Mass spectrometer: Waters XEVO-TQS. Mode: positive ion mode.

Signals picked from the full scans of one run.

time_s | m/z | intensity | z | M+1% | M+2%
508 | 190.235 | 4.2e6 | - | - | -
509 | 163.481 | 5.3e6 | - | - | -
511 | 190.427 | 8.1e6 | - | - | -
512 | 131.223 | 1.4e7 | - | - | -
513 | 146.648 | 9.1e6 | - | - | -
514 | 150.040 | 5.2e6 | - | - | -
515 | 74.386 | 4.7e6 | - | - | -
518 | 190.875 | 1.2e7 | - | - | -
519 | 189.659 | 4.1e6 | - | - | -
520 | 119.510 | 4.1e6 | - | - | -
521 | 132.951 | 5.0e6 | - | - | -
524 | 190.107 | 3.9e6 | - | - | -
527 | 164.313 | 5.3e6 | - | - | -
527 | 147.352 | 4.0e6 | - | - | -
536 | 121.878 | 4.1e6 | - | - | -
546 | 189.979 | 4.0e6 | - | - | -
547 | 173.978 | 4.2e6 | - | - | -
552 | 189.531 | 4.3e6 | - | - | -
561 | 206.941 | 3.8e6 | - | - | -
